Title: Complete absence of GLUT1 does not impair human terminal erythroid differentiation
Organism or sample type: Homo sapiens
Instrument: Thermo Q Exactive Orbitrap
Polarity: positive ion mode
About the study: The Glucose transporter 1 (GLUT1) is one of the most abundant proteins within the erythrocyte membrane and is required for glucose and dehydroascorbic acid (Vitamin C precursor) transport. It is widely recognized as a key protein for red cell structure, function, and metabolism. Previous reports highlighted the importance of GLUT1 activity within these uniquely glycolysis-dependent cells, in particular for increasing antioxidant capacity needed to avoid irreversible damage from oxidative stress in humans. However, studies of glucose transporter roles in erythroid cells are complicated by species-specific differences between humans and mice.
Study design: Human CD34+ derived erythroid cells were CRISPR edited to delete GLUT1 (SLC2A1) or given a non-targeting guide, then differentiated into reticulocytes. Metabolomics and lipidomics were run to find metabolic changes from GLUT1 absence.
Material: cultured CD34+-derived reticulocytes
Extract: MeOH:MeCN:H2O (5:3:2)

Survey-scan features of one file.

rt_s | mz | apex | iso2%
90 | 758.2211 | 1.5e4 | -
90 | 200.0786 | 1.2e4 | -
90 | 195.1378 | 7.7e3 | -
90 | 158.0029 | 2.4e5 | -
90 | 99.5317 | 1.5e4 | -
90 | 121.9664 | 1.4e4 | -
90 | 137.1325 | 1.3e4 | -
90 | 137.0596 | 8.4e3 | -
90 | 221.0919 | 8.2e3 | -
90 | 183.9888 | 7.7e3 | -
90 | 111.0099 | 6.9e3 | -
91 | 70.0741 | 8.0e3 | -
91 | 156.0421 | 1.1e4 | -
91 | 83.0223 | 1.1e4 | -
91 | 113.0907 | 9.4e3 | -
91 | 74.0690 | 7.8e3 | -
92 | 135.0806 | 7.3e3 | -
93 | 162.9981 | 1.1e5 | -
93 | 279.1589 | 6.1e4 | -
93 | 536.1651 | 2.1e4 | -
93 | 100.9325 | 1.5e4 | -
93 | 157.0862 | 1.1e4 | -
93 | 593.1572 | 1.1e4 | -
93 | 555.1761 | 9.9e3 | -
93 | 163.9980 | 9.6e3 | -
93 | 168.0656 | 9.2e3 | -
93 | 630.1920 | 9.0e3 | -
93 | 167.0555 | 3.1e4 | -
93 | 480.1568 | 9.2e3 | -
94 | 135.0029 | 1.0e4 | -
94 | 99.0142 | 4.3e4 | -
94 | 138.9860 | 3.2e4 | -
94 | 141.9791 | 2.3e4 | -
94 | 208.9437 | 1.5e4 | -
94 | 144.1382 | 1.4e4 | -
94 | 151.1118 | 1.3e4 | -
94 | 98.9562 | 1.3e4 | -
94 | 307.0829 | 1.2e4 | -
94 | 703.2134 | 1.1e4 | -
94 | 221.0844 | 9.5e3 | -
95 | 391.2839 | 1.3e5 | -
95 | 275.1064 | 7.7e4 | -
95 | 167.9771 | 4.7e4 | -
95 | 142.1107 | 4.2e4 | -
95 | 236.9385 | 2.5e4 | -
95 | 150.0267 | 1.9e4 | -
95 | 118.9677 | 1.6e4 | -
95 | 157.9738 | 1.3e4 | -
95 | 629.1950 | 1.2e4 | -
95 | 121.0287 | 9.1e3 | -
95 | 177.0645 | 8.2e3 | -
95 | 257.2473 | 1.3e4 | -
95 | 313.2734 | 1.0e4 | -
95 | 472.0005 | 8.2e3 | -
96 | 255.2317 | 3.1e4 | -
96 | 137.9642 | 2.9e4 | -
96 | 225.0428 | 1.4e4 | -
96 | 164.9205 | 1.3e4 | -
96 | 90.9773 | 1.2e4 | -
96 | 82.9457 | 1.1e4 | -
96 | 299.0791 | 1.1e4 | -
96 | 760.2211 | 8.8e3 | -
96 | 183.9888 | 8.7e3 | -
96 | 195.1012 | 7.7e3 | -
96 | 118.9429 | 7.3e3 | -
96 | 117.9351 | 3.2e4 | -
96 | 610.1838 | 1.6e4 | -
96 | 141.0658 | 9.6e3 | -
96 | 444.0312 | 8.7e3 | -
97 | 224.1280 | 2.0e5 | -
97 | 149.0234 | 1.8e5 | -
97 | 130.9665 | 1.8e5 | -
97 | 223.0636 | 1.6e5 | -
97 | 322.9925 | 9.7e4 | -
97 | 341.0031 | 4.6e4 | -
97 | 450.0183 | 3.6e4 | -
97 | 362.9849 | 3.4e4 | -
97 | 225.0157 | 2.5e4 | -
97 | 240.1229 | 2.3e4 | -
97 | 182.1176 | 2.0e4 | -
97 | 145.9297 | 1.9e4 | -
97 | 107.9509 | 1.7e4 | -
97 | 267.1565 | 1.6e4 | -
97 | 143.0703 | 1.5e4 | -
97 | 90.9483 | 1.3e4 | -
97 | 206.0667 | 1.2e4 | -
97 | 301.1408 | 1.2e4 | -
97 | 526.9533 | 1.2e4 | -
97 | 667.1760 | 1.2e4 | -
97 | 184.9608 | 1.1e4 | -
97 | 152.0473 | 1.1e4 | -
97 | 91.0578 | 1.1e4 | -
97 | 163.9650 | 1.0e4 | -
97 | 195.1012 | 9.1e3 | -
97 | 85.0516 | 8.0e3 | -
97 | 281.9459 | 7.9e3 | -
97 | 213.1485 | 7.6e3 | -
97 | 128.9509 | 2.3e5 | -
97 | 148.9770 | 6.9e4 | -
97 | 158.1540 | 6.5e4 | -
97 | 308.0909 | 6.3e4 | -
97 | 176.9718 | 4.1e4 | -
97 | 156.9660 | 3.4e4 | -
97 | 238.1072 | 3.0e4 | -
97 | 628.1942 | 1.7e4 | -
97 | 333.5692 | 1.5e4 | -
97 | 742.1951 | 1.4e4 | -
97 | 213.9225 | 1.3e4 | -
97 | 596.1362 | 9.2e3 | -
97 | 174.1125 | 8.8e3 | -
97 | 183.1380 | 8.6e3 | -
98 | 163.9402 | 3.5e4 | -
98 | 88.1128 | 1.7e4 | -
98 | 89.0026 | 1.5e4 | -
98 | 139.0502 | 1.4e4 | -
98 | 88.9691 | 9.7e3 | -
99 | 344.0585 | 1.6e5 | -
99 | 304.0660 | 1.4e5 | -
99 | 276.0711 | 4.7e4 | -
99 | 286.0554 | 4.3e4 | -
99 | 180.1382 | 3.4e4 | -
99 | 135.9454 | 3.4e4 | -
99 | 366.0405 | 2.5e4 | -
99 | 258.0605 | 2.3e4 | -
99 | 161.9696 | 2.2e4 | -
99 | 140.1070 | 1.7e4 | -
99 | 107.0496 | 1.4e4 | -
99 | 183.1018 | 1.2e4 | -
99 | 508.1883 | 9.6e3 | -
99 | 186.9562 | 1.5e5 | -
99 | 200.9723 | 6.3e4 | -
99 | 99.0142 | 5.7e4 | -
99 | 295.1192 | 3.0e4 | -
99 | 140.9617 | 2.1e4 | -
99 | 297.1153 | 1.9e4 | -
99 | 159.9619 | 1.5e4 | -
99 | 87.5064 | 1.5e4 | -
99 | 213.1848 | 1.0e4 | -
100 | 88.0050 | 4.0e4 | -
100 | 86.0071 | 1.8e4 | -
100 | 221.1697 | 2.4e5 | -
100 | 247.1664 | 2.3e5 | -
100 | 112.1125 | 2.3e5 | -
100 | 85.0893 | 2.2e5 | -
100 | 93.6025 | 1.4e5 | -
100 | 146.1652 | 1.4e5 | -
100 | 82.5378 | 1.4e5 | -
100 | 210.1124 | 1.3e5 | -
100 | 240.1804 | 1.3e5 | -
100 | 202.1073 | 1.2e5 | -
100 | 206.1387 | 4.7e4 | -
100 | 173.0782 | 4.6e4 | -
100 | 184.0968 | 3.8e4 | -
100 | 116.1437 | 3.5e4 | -
100 | 380.1483 | 3.0e4 | -
100 | 212.1490 | 2.7e4 | -
100 | 85.5910 | 2.6e4 | -
100 | 204.2202 | 2.3e4 | -
100 | 79.5870 | 1.7e4 | -
100 | 362.7586 | 1.7e5 | -
100 | 526.3609 | 1.5e5 | -
100 | 184.0580 | 9.2e4 | -
100 | 230.1400 | 9.1e4 | -
100 | 162.0761 | 7.1e4 | -
100 | 236.1280 | 6.1e4 | -
100 | 71.0738 | 5.7e4 | -
100 | 263.1024 | 5.4e4 | -
100 | 233.1494 | 4.5e4 | -
100 | 231.0839 | 4.2e4 | -
100 | 69.0456 | 4.1e4 | -
100 | 102.1157 | 4.0e4 | -
100 | 114.9718 | 4.0e4 | -
100 | 245.0919 | 2.4e4 | -
100 | 165.1136 | 2.2e4 | -
101 | 375.7665 | 2.3e5 | -
101 | 258.1699 | 2.3e5 | -
101 | 193.1385 | 2.0e5 | -
101 | 232.1543 | 1.9e5 | -
101 | 235.1854 | 1.7e5 | -
101 | 261.5222 | 1.6e5 | -
101 | 84.0815 | 1.5e5 | -
101 | 250.8468 | 9.6e4 | -
101 | 234.1775 | 7.2e4 | -
101 | 123.1171 | 6.6e4 | -
101 | 392.1482 | 6.6e4 | -
101 | 208.8122 | 5.8e4 | -
101 | 171.1254 | 5.4e4 | -
101 | 346.2222 | 4.6e4 | -
101 | 166.0863 | 4.0e4 | -
101 | 413.2671 | 3.9e4 | -
101 | 120.0811 | 3.8e4 | -
101 | 250.1436 | 2.9e4 | -
101 | 464.7668 | 2.4e5 | -
101 | 77.9996 | 1.5e5 | -
101 | 389.2533 | 1.2e5 | -
101 | 315.2038 | 1.1e5 | -
101 | 151.0965 | 1.0e5 | -
101 | 170.0812 | 8.1e4 | -
101 | 251.5190 | 8.1e4 | -
101 | 157.0834 | 7.6e4 | -
101 | 229.1546 | 7.4e4 | -
101 | 73.5327 | 7.1e4 | -
101 | 99.0142 | 5.5e4 | -
101 | 122.0967 | 5.4e4 | -
101 | 90.0090 | 4.4e4 | -
101 | 97.9693 | 4.1e4 | -
101 | 392.2876 | 3.8e4 | -
101 | 150.1278 | 3.8e4 | -
101 | 171.9929 | 3.4e4 | -
101 | 199.9879 | 3.2e4 | -
101 | 445.1381 | 3.1e4 | -
101 | 151.0353 | 3.0e4 | -
101 | 83.5366 | 2.4e4 | -
101 | 122.0273 | 2.1e4 | -
102 | 300.7003 | 2.4e5 | -
102 | 262.8390 | 2.1e5 | -
102 | 177.1121 | 1.9e5 | -
102 | 146.0601 | 1.7e5 | -
102 | 599.3899 | 1.6e5 | -
102 | 227.0790 | 1.5e5 | -
102 | 407.2645 | 1.4e5 | -
102 | 89.0604 | 1.2e5 | -
102 | 132.1020 | 9.4e4 | -
102 | 200.0917 | 7.3e4 | -
102 | 144.0808 | 6.8e4 | -
102 | 111.9688 | 6.3e4 | -
102 | 130.0653 | 5.8e4 | -
102 | 111.0445 | 5.2e4 | -
102 | 143.0942 | 4.7e4 | -
102 | 86.0972 | 3.3e4 | -
102 | 93.0705 | 2.0e4 | -
102 | 281.1131 | 1.4e5 | -
102 | 231.1703 | 1.3e5 | -
102 | 342.2386 | 1.0e5 | -
102 | 180.1020 | 4.8e4 | -
102 | 100.0117 | 4.0e4 | -
102 | 158.0965 | 2.9e4 | -
102 | 116.9623 | 1.7e4 | -
102 | 316.2118 | 2.3e5 | -
102 | 715.0600 | 2.2e5 | -
102 | 714.3929 | 2.1e5 | -
102 | 349.1833 | 1.3e5 | -
102 | 660.1327 | 1.2e5 | -
103 | 347.1239 | 2.4e5 | -
103 | 380.2557 | 2.0e5 | -
103 | 152.0708 | 1.9e5 | -
103 | 131.9743 | 9.6e4 | -
103 | 99.0811 | 9.0e4 | -
103 | 140.0707 | 8.7e4 | -
103 | 80.0503 | 8.6e4 | -
103 | 143.1068 | 7.7e4 | -
103 | 97.5149 | 7.1e4 | -
103 | 151.0242 | 7.0e4 | -
103 | 168.0656 | 6.0e4 | -
103 | 225.1096 | 5.8e4 | -
103 | 135.1018 | 5.3e4 | -
103 | 245.1861 | 4.6e4 | -
103 | 182.0815 | 2.4e4 | -
103 | 115.0758 | 2.5e5 | -
103 | 159.0838 | 1.9e5 | -
103 | 144.0656 | 1.1e5 | -
103 | 210.0763 | 9.9e4 | -
103 | 110.5223 | 6.2e4 | -
103 | 253.1647 | 5.4e4 | -
103 | 255.0588 | 3.8e4 | -
103 | 139.0754 | 3.3e4 | -
103 | 171.1017 | 2.0e4 | -
104 | 166.0502 | 2.2e5 | -
104 | 138.0552 | 1.6e5 | -
104 | 198.0763 | 9.0e4 | -
104 | 258.0975 | 5.3e4 | -
104 | 688.5013 | 9.6e4 | -
104 | 606.3693 | 7.0e4 | -
104 | 658.6114 | 6.9e4 | -
104 | 658.5673 | 5.2e4 | -
104 | 658.5231 | 2.8e4 | -
105 | 721.2398 | 8.6e4 | -
105 | 721.1921 | 8.5e4 | -
105 | 721.4293 | 7.4e4 | -
105 | 688.5474 | 6.0e4 | -
105 | 260.1860 | 5.9e4 | -
105 | 688.5948 | 5.1e4 | -
105 | 721.3358 | 4.9e4 | -
105 | 688.4095 | 4.3e4 | -
105 | 650.3963 | 4.3e4 | -
105 | 658.8283 | 3.6e4 | -
105 | 189.1488 | 3.6e4 | -
105 | 271.1153 | 3.0e4 | -
105 | 171.1382 | 1.4e5 | -
105 | 434.1962 | 1.3e5 | -
105 | 170.1178 | 8.9e4 | -
105 | 91.0398 | 8.3e4 | -
105 | 721.3836 | 5.8e4 | -
105 | 459.2570 | 4.6e4 | -
105 | 208.0598 | 3.5e4 | -
105 | 274.0925 | 3.2e4 | -
105 | 180.0658 | 2.5e4 | -
106 | 118.0323 | 9.6e4 | -
106 | 99.0143 | 5.6e4 | -
106 | 377.1347 | 4.1e4 | -
106 | 239.1756 | 3.1e4 | -
106 | 185.1176 | 2.1e4 | -
106 | 213.1419 | 2.2e5 | -
106 | 90.5266 | 1.4e5 | -
106 | 251.1027 | 1.2e5 | -
106 | 154.0864 | 1.0e5 | -
106 | 209.1148 | 4.2e4 | -
106 | 125.0600 | 3.2e4 | -
106 | 223.0940 | 2.9e4 | -
106 | 185.0811 | 2.4e4 | -
106 | 81.0456 | 1.6e4 | -
107 | 123.1171 | 2.3e5 | -
107 | 194.0812 | 1.7e5 | -
107 | 301.1180 | 9.3e4 | -
107 | 107.0860 | 8.3e4 | -
107 | 245.1383 | 6.9e4 | -
107 | 383.1211 | 6.2e4 | -
107 | 319.1288 | 5.8e4 | -
107 | 470.1309 | 5.3e4 | -
107 | 345.2270 | 4.4e4 | -
107 | 157.0862 | 3.3e4 | -
107 | 100.0132 | 3.3e4 | -
107 | 202.1258 | 3.2e4 | -
107 | 74.0609 | 3.1e4 | -
107 | 129.0913 | 3.0e4 | -
107 | 126.0916 | 1.7e4 | -
107 | 124.0759 | 2.0e5 | -
107 | 255.1201 | 6.1e4 | -
107 | 255.1567 | 2.8e4 | -
107 | 385.2195 | 2.2e5 | -
107 | 570.2473 | 1.6e5 | -
107 | 94.0457 | 1.5e5 | -
107 | 73.5326 | 9.4e4 | -
107 | 183.1018 | 8.7e4 | -
107 | 257.1676 | 7.4e4 | -
107 | 363.2376 | 6.5e4 | -
107 | 169.0860 | 6.0e4 | -
107 | 841.2781 | 4.9e4 | -
107 | 149.1325 | 4.2e4 | -
107 | 223.1804 | 3.8e4 | -
107 | 165.9830 | 3.8e4 | -
107 | 91.0070 | 3.3e4 | -
107 | 295.1516 | 3.1e4 | -
107 | 841.3338 | 2.9e4 | -
107 | 378.1386 | 2.9e4 | -
107 | 463.1306 | 2.6e4 | -
107 | 167.0129 | 2.5e4 | -
107 | 536.1649 | 2.2e4 | -
108 | 144.0808 | 2.4e5 | -
108 | 496.3393 | 2.4e5 | -
108 | 259.0373 | 1.9e5 | -
108 | 117.0577 | 1.6e5 | -
108 | 211.0865 | 1.5e5 | -
108 | 342.0531 | 1.5e5 | -
108 | 171.5303 | 1.5e5 | -
108 | 337.0033 | 1.4e5 | -
108 | 469.1231 | 1.3e5 | -
108 | 172.1331 | 1.2e5 | -
108 | 102.0344 | 1.1e5 | -
108 | 160.0756 | 1.1e5 | -
108 | 441.2456 | 1.0e5 | -
108 | 300.0427 | 1.0e5 | -
108 | 88.5097 | 8.9e4 | -
108 | 155.1066 | 7.7e4 | -
108 | 300.0636 | 7.6e4 | -
108 | 143.0728 | 7.6e4 | -
108 | 90.0087 | 7.1e4 | -
108 | 68.9944 | 6.7e4 | -
108 | 261.0329 | 6.0e4 | -
108 | 307.0451 | 6.0e4 | -
108 | 757.1005 | 5.9e4 | -
108 | 116.1073 | 5.6e4 | -
108 | 234.0971 | 5.4e4 | -
108 | 196.0602 | 5.1e4 | -
108 | 339.0015 | 5.0e4 | -
108 | 261.0876 | 4.9e4 | -
108 | 185.1535 | 4.2e4 | -
108 | 369.0143 | 4.2e4 | -
108 | 137.0961 | 4.2e4 | -
108 | 181.1222 | 3.2e4 | -
108 | 125.9643 | 3.0e4 | -
108 | 267.1202 | 2.9e4 | -
108 | 91.0558 | 2.9e4 | -
108 | 199.1330 | 2.8e4 | -
108 | 135.0806 | 2.5e4 | -
108 | 155.9921 | 2.5e4 | -
108 | 91.5053 | 2.4e5 | -
108 | 81.5214 | 1.4e5 | -
108 | 89.0090 | 8.5e4 | -
108 | 288.2166 | 7.9e4 | -
108 | 123.0807 | 7.2e4 | -
108 | 113.0601 | 5.2e4 | -
108 | 141.0911 | 4.6e4 | -
108 | 155.0702 | 3.7e4 | -
108 | 137.9875 | 3.3e4 | -
108 | 92.5040 | 3.2e4 | -
108 | 151.0754 | 3.1e4 | -
108 | 193.1223 | 2.9e4 | -
108 | 179.1067 | 2.6e4 | -
108 | 110.5189 | 2.5e4 | -
